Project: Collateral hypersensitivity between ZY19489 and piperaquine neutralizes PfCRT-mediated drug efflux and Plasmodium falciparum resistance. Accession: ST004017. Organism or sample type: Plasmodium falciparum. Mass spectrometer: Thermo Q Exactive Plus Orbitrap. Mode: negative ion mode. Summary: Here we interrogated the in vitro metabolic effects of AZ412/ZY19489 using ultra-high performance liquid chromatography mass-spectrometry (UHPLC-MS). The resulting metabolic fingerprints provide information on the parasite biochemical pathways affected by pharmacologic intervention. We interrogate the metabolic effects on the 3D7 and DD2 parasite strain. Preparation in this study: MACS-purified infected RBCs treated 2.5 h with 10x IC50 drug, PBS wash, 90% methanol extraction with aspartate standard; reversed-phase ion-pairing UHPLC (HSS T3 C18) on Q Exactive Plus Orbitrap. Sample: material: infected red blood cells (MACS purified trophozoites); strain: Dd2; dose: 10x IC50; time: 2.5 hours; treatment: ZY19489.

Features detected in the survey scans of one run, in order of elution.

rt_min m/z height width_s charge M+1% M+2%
20.93 630.525 9.6e4 16 - - -
20.93 447.337 8.9e4 13 - - -
20.93 497.397 7.4e4 17 - - -
20.94 411.360 1.8e5 8 1 27 -
20.94 372.255 1.0e5 6 - - -
20.94 410.365 6.8e4 9 - - -
20.95 357.240 3.2e5 6 1 20 -
20.95 279.197 7.3e4 4 - - -
20.96 379.261 2.4e5 6 1 28 -
20.96 439.283 2.0e5 7 1 21 -
20.96 546.363 9.9e4 6 - - -
20.96 287.235 7.2e4 5 - - -
20.96 395.264 7.0e4 5 - - -
20.97 337.287 3.9e5 6 1 23 -
20.97 481.329 3.5e5 15 1 26 -
20.97 547.359 1.7e5 6 - - -
20.97 527.463 9.2e4 13 - - -
20.97 554.491 7.6e4 12 - - -
20.97 331.240 7.1e4 5 - - -
20.98 482.313 8.4e4 10 - - -
20.99 376.250 2.2e5 11 1 23 -
20.99 389.246 1.8e5 6 - - -
20.99 373.264 1.5e5 7 - - -
20.99 398.311 1.3e5 12 - - -
20.99 428.350 7.6e4 9 - - -
21.00 431.342 4.8e5 11 1 26 31
21.00 258.208 3.9e5 5 1 15 -
21.00 526.460 3.0e5 13 - - -
21.00 309.219 2.9e5 5 1 19 -
21.00 421.381 2.3e5 6 1 30 -
21.00 452.387 2.2e5 11 1 29 -
21.00 459.301 1.6e5 15 - - -
21.00 466.366 1.6e5 6 1 29 -
21.00 410.292 1.2e5 12 - - -
21.00 395.365 1.1e5 11 - - -
21.00 569.232 9.2e4 5 - - -
21.00 496.293 7.8e4 6 - - -
21.00 458.269 7.8e4 6 - - -
21.00 364.233 7.6e4 5 - - -
21.00 350.282 7.5e4 5 - - -
